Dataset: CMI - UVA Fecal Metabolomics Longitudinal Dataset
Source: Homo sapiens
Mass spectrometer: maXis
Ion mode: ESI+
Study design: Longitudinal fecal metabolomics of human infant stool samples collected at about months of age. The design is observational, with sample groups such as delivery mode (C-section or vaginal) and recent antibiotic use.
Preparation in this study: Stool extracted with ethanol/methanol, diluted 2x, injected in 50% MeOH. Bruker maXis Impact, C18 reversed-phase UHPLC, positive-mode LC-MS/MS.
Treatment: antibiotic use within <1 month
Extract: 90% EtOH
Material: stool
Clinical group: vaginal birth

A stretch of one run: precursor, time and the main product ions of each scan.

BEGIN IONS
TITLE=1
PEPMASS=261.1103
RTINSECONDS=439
114.9475 15
115.9665 14
116.9774 24
129.0455 23
183.8886 15
184.0393 15
193.9603 5
201.8640 24
221.0803 24
231.8600 10
233.8954 10
235.8942 9
238.8805 11
245.8857 11
254.9035 12
261.1111 100
END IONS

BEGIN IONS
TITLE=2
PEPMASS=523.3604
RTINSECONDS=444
138.1341 4
139.8857 4
140.0483 4
158.9888 4
194.9520 5
195.1258 5
203.7993 4
211.0963 11
225.8814 5
243.1244 4
250.1644 5
267.1237 5
273.9026 6
345.1695 5
354.7845 4
385.1880 4
421.1477 4
426.3333 5
502.2899 6
520.3715 6
521.3189 33
523.3632 100
END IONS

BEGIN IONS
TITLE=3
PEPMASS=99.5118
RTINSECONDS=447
78.9981 26
83.9969 10
88.0045 68
88.0279 7
88.9993 16
97.0092 100
98.0061 25
END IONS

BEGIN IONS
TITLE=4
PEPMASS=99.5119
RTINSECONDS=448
78.9983 20
88.0039 89
89.0003 20
93.0032 10
93.1034 3
97.0088 100
98.0044 26
END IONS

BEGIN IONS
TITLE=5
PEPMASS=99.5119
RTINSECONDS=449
78.9965 25
79.9983 12
88.0038 100
88.1253 8
89.0020 25
91.0073 9
97.0085 96
98.0101 13
END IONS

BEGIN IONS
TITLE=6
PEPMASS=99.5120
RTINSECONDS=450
78.9976 5
81.0736 4
83.0499 4
83.9957 5
88.0030 65
89.0057 6
97.0097 100
98.0049 18
END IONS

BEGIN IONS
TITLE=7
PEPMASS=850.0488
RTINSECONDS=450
116.9495 5
134.9885 5
184.0737 6
221.1131 4
227.9300 13
234.9625 7
245.9339 5
278.9996 5
281.1169 5
299.9292 7
337.1059 8
357.9527 6
369.9468 5
486.2729 5
563.9641 6
589.4875 5
655.9233 5
655.9706 9
675.9778 11
713.6651 5
808.0031 100
809.0081 20
END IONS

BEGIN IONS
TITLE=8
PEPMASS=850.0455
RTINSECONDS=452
119.0861 4
139.0735 4
147.1076 4
181.9530 5
209.0751 5
222.0142 7
225.9294 5
227.9321 5
229.9162 5
236.9587 6
246.9250 6
248.9160 10
250.9131 7
451.9574 5
471.9488 4
535.3986 7
543.9587 5
807.9998 100
809.0030 19
810.0169 5
847.5500 6
850.0475 14
END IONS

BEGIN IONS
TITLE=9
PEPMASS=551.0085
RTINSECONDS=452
115.9640 41
117.9597 100
137.9724 18
142.9640 18
188.9304 19
193.1293 19
201.0809 21
236.0173 20
247.9266 34
327.2933 21
338.0919 22
355.2795 17
442.4696 19
450.4635 25
497.4755 21
509.9641 19
527.9882 48
528.9809 30
536.9995 29
537.9927 38
544.1856 23
549.3782 35
END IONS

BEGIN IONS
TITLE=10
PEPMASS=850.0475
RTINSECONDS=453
81.0686 5
90.9710 5
129.0737 5
167.9377 7
228.9104 12
236.9590 6
237.9705 5
255.0498 5
262.2294 7
283.2566 5
297.9298 6
337.1094 7
451.9493 9
466.0001 6
525.3531 5
543.9593 7
583.9827 6
675.9728 11
808.0035 100
809.0043 18
843.5504 5
850.0441 8
END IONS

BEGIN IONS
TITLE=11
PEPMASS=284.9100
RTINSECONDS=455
83.0854 21
109.1023 38
116.9756 28
135.9689 18
192.8735 27
195.0971 19
202.8704 23
210.8822 28
215.8889 74
216.8861 30
221.8793 21
228.8924 58
233.8943 39
233.9119 30
235.8932 33
236.9027 20
251.8792 21
251.9098 58
261.8939 64
263.8898 100
265.2462 18
279.9053 31
END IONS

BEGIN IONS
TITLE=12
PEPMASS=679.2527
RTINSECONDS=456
121.1031 9
137.0840 9
162.9048 8
168.0771 9
197.0071 8
243.0968 9
253.1037 7
337.1045 41
338.1079 17
338.2721 7
365.1398 100
365.8553 8
366.1387 54
370.8862 7
371.1895 8
405.1814 9
547.5877 7
552.2985 8
567.2822 7
640.6333 8
675.4503 11
677.4573 19
END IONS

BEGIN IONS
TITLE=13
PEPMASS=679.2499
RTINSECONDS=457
137.0587 9
160.9610 8
160.9861 7
199.1581 10
209.1157 7
224.1722 9
234.1968 8
258.9258 8
337.1058 41
338.1035 9
356.9024 9
365.1375 100
366.1382 22
395.2577 7
425.3490 8
458.8032 8
471.3824 10
482.7695 7
623.4783 10
645.2382 7
676.4863 20
677.4579 12
END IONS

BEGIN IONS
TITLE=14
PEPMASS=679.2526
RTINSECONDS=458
133.0933 5
161.0786 5
164.9933 4
191.9641 4
229.1717 4
280.1205 4
304.1935 4
329.2932 4
337.0369 4
337.1043 45
338.0887 6
338.1093 7
347.1764 4
353.2855 4
363.1772 4
365.1003 9
365.1369 100
366.1430 10
487.0152 4
529.0003 4
675.4782 4
676.4634 6
END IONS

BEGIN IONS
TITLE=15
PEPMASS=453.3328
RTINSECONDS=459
97.0981 15
109.1004 17
113.0584 12
123.0389 12
134.0796 16
149.1302 25
170.8278 13
173.1313 12
181.0729 15
204.0916 12
220.9963 15
227.0241 18
246.1496 12
281.1389 12
285.2378 24
408.0402 16
415.3700 28
424.7118 20
427.3689 17
433.3748 17
451.2210 21
453.3332 100
END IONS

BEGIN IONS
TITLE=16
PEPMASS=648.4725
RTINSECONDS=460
79.0662 5
99.0797 14
103.0392 5
108.0854 21
117.0898 9
118.0946 6
137.1056 18
175.1276 5
176.1343 5
219.0967 4
257.0150 5
277.2025 4
277.9539 4
279.1406 4
337.0408 5
337.1041 100
338.1063 12
443.3474 5
483.3435 6
645.5873 5
646.4935 5
648.4633 5
END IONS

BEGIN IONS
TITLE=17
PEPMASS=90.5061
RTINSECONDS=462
78.9983 36
88.0055 100
END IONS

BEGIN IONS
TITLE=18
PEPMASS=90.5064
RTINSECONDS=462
87.9508 7
88.0041 100
89.0025 21
END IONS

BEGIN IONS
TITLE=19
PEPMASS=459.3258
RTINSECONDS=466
79.0547 15
81.0715 16
95.0718 17
117.0682 13
117.9570 15
147.1138 15
149.9816 15
161.1358 14
193.0826 13
201.1638 14
217.9966 13
255.2166 15
305.0633 14
311.3028 14
381.3547 24
393.9651 14
405.3106 15
429.8130 17
438.3456 14
439.3504 29
457.3189 23
459.3246 100
END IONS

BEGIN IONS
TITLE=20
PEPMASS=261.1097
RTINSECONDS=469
116.9692 11
123.0798 11
126.9699 11
150.1035 15
158.9586 14
158.9950 11
173.0103 9
192.8673 13
194.0043 5
202.8696 9
210.9787 7
212.8699 12
218.0232 18
226.8986 15
233.8997 11
238.9004 11
243.8944 9
251.9081 8
253.9080 17
261.1096 100
END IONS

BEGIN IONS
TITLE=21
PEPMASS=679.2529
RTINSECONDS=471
81.0681 17
105.0260 8
108.0868 27
111.0415 8
115.0761 15
137.1107 15
166.1334 8
175.1327 34
177.1329 7
230.0241 9
233.1778 11
277.0830 10
291.2197 10
337.1112 56
338.1060 24
339.1112 10
347.1783 10
365.1361 100
366.1469 28
367.2681 10
413.3887 8
466.0151 8
END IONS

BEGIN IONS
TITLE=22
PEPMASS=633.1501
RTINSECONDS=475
87.0449 7
108.0864 14
121.0236 6
122.9750 7
149.0438 10
156.0747 8
167.1060 7
167.9754 7
209.9448 7
210.0097 6
226.0444 12
256.9605 6
267.9983 8
280.2648 9
286.9990 7
357.0685 10
371.1080 8
373.1124 8
445.3554 7
629.4543 11
631.4481 11
633.1544 100
END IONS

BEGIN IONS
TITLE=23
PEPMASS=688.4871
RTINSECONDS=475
81.0309 80
93.0609 37
108.0857 61
117.0892 65
125.0946 54
186.1216 97
215.1399 56
223.0594 41
227.1286 38
282.2728 49
363.1782 38
371.2314 56
384.2566 43
386.2178 38
389.2584 74
390.2628 57
408.7617 37
447.2911 100
483.3678 37
503.3245 57
524.9248 41
563.3769 61
END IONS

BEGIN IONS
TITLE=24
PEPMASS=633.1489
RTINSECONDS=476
143.1066 5
183.0944 5
190.8995 6
196.1107 5
207.0283 5
219.0844 5
223.0620 5
226.0363 5
266.9958 4
267.0103 5
277.2139 5
285.0082 9
287.0050 5
299.0691 6
301.0578 11
304.0187 5
352.8414 4
355.0641 8
358.0757 4
431.0878 13
612.4494 5
633.1500 100
END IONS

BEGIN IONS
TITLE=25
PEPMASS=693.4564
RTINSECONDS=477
87.0435 6
109.0640 6
120.0722 5
121.0653 5
125.0979 6
149.1292 5
159.0835 7
208.9952 5
221.1665 6
265.0772 6
326.1339 6
331.7205 6
376.3431 5
385.1743 5
455.3853 5
480.2408 5
503.3394 10
524.3679 5
526.7901 5
531.3734 5
608.8956 5
693.4567 100
END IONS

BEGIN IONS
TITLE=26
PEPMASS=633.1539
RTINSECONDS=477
75.0451 6
108.0853 7
114.0662 7
140.1158 7
147.0999 6
161.0947 6
195.0687 6
209.0285 7
223.0620 10
224.0956 7
225.0461 17
227.0394 8
270.1796 8
299.0644 5
301.0599 6
373.0915 6
374.1133 6
383.2847 7
448.1110 6
468.2947 8
540.3732 7
633.1517 100
END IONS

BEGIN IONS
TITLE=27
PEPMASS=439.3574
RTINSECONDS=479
79.0551 3
83.0446 2
107.0834 6
109.0975 2
122.1011 2
133.1045 4
145.1040 4
149.0974 4
159.1179 3
175.1118 5
177.1299 3
187.1474 6
191.1455 3
193.9963 2
202.1780 3
233.1945 5
235.1720 3
237.1148 3
287.2490 3
299.0722 3
437.2873 3
439.3605 100
END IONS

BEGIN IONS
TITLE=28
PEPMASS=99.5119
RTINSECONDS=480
75.9338 4
78.8898 3
78.9788 4
79.9875 4
88.0044 48
89.0006 4
92.9499 8
97.0089 100
98.0054 9
END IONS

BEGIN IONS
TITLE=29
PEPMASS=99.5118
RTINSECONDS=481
78.9981 11
79.9961 6
83.9957 6
84.9343 3
88.0035 46
89.0015 5
97.0092 100
98.0094 16
END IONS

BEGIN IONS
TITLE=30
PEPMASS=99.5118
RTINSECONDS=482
78.0013 11
83.9403 12
84.9934 12
87.0062 8
88.0033 84
89.0026 22
92.9987 12
95.0367 5
97.0090 100
98.0079 20
END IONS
